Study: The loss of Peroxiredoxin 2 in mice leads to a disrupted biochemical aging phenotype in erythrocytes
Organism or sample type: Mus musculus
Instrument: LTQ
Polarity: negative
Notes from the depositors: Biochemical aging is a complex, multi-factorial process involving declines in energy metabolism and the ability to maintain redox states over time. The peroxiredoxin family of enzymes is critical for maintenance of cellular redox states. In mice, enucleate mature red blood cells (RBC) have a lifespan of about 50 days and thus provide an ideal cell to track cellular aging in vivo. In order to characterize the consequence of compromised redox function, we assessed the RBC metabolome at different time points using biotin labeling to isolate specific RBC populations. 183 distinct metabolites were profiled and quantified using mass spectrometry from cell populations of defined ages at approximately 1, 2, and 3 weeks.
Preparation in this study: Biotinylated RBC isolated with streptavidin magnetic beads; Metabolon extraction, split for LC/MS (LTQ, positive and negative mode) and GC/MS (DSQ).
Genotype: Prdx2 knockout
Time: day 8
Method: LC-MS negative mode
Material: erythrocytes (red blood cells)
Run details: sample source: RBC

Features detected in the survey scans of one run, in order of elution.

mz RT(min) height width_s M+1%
267.1 0.64 1.4e4 3 -
244.0 0.64 1.1e4 2 -
341.8 0.64 8.7e3 3 -
444.9 0.64 7.5e3 2 -
231.0 0.64 7.3e3 5 -
365.0 0.64 5.5e3 3 -
174.0 0.64 3.1e3 5 -
251.1 0.64 2.4e3 3 -
675.1 0.64 1.4e3 4 -
230.1 0.64 9.4e3 3 -
148.1 0.64 9.1e3 3 -
181.1 0.64 8.5e3 3 -
170.3 0.64 5.4e3 2 -
176.1 0.64 4.2e3 4 -
726.4 0.64 1.8e3 3 -
419.9 0.64 1.6e3 2 -
182.0 0.65 1.6e4 2 -
408.4 0.65 9.7e3 2 -
353.0 0.65 7.5e3 4 -
383.9 0.65 7.5e3 3 -
511.9 0.65 7.1e3 2 -
358.2 0.65 6.7e3 3 -
411.5 0.65 6.5e3 2 -
490.0 0.65 4.9e3 5 -
323.0 0.65 3.0e3 2 -
394.2 0.65 1.5e3 2 -
355.6 0.66 1.6e4 2 -
291.1 0.66 1.3e4 2 -
409.3 0.66 1.3e4 2 -
330.2 0.66 1.2e4 2 -
168.0 0.66 1.2e4 2 -
328.3 0.66 1.1e4 2 -
301.5 0.66 8.4e3 2 -
199.9 0.66 7.9e3 2 -
331.1 0.66 6.0e3 2 -
250.4 0.66 4.6e3 2 -
345.1 0.66 3.0e3 3 -
114.1 0.66 2.5e3 3 -
438.0 0.66 2.0e3 5 -
427.1 0.66 1.9e3 4 -
159.0 0.67 1.2e4 8 -
209.0 0.67 1.1e4 3 -
113.1 0.67 1.1e4 3 -
382.7 0.68 1.6e4 6 -
109.0 0.68 1.5e4 3 -
177.0 0.68 1.5e4 1 -
287.0 0.68 1.3e4 5 -
294.8 0.68 9.9e3 2 -
199.2 0.68 8.4e3 3 -
211.0 0.68 7.3e3 2 -
512.3 0.68 1.6e4 3 -
184.1 0.68 1.5e4 2 -
686.9 0.68 1.5e4 2 -
147.1 0.68 1.5e4 6 -
776.7 0.68 1.5e4 3 -
496.7 0.68 1.5e4 4 -
513.8 0.68 1.5e4 4 -
757.1 0.68 1.4e4 5 -
559.3 0.68 1.3e4 4 -
439.7 0.68 1.2e4 2 -
282.3 0.68 1.2e4 2 -
744.0 0.68 1.2e4 5 -
262.8 0.68 1.1e4 6 -
214.3 0.68 1.0e4 2 -
104.2 0.68 8.7e3 8 -
760.4 0.69 1.6e4 3 -
366.1 0.69 1.6e4 3 -
545.5 0.69 1.5e4 5 -
435.6 0.69 1.5e4 5 -
536.2 0.69 1.5e4 4 -
510.6 0.69 1.4e4 3 -
615.3 0.69 1.4e4 3 -
566.7 0.69 1.4e4 3 -
675.6 0.69 1.4e4 5 -
947.4 0.69 1.4e4 3 -
820.3 0.69 1.4e4 2 -
418.1 0.69 1.3e4 4 -
867.1 0.69 1.2e4 4 -
614.3 0.69 1.2e4 4 -
799.3 0.69 1.2e4 3 -
854.2 0.69 1.1e4 4 -
390.8 0.69 1.1e4 5 -
699.9 0.70 1.5e4 5 -
620.9 0.70 1.5e4 4 -
715.4 0.70 1.5e4 4 -
759.4 0.70 1.5e4 4 -
548.3 0.70 1.4e4 4 -
839.0 0.70 1.4e4 3 84
942.1 0.70 1.3e4 2 -
903.8 0.70 1.3e4 3 -
857.2 0.70 1.2e4 3 -
484.8 0.70 1.1e4 4 -
336.9 0.70 1.1e4 5 -
822.9 0.70 9.5e3 5 -
358.8 0.70 7.8e3 5 -
887.4 0.70 1.6e4 3 -
367.8 0.70 1.6e4 4 -
786.3 0.70 1.6e4 3 -
763.4 0.70 1.5e4 3 -
397.3 0.70 1.4e4 3 -
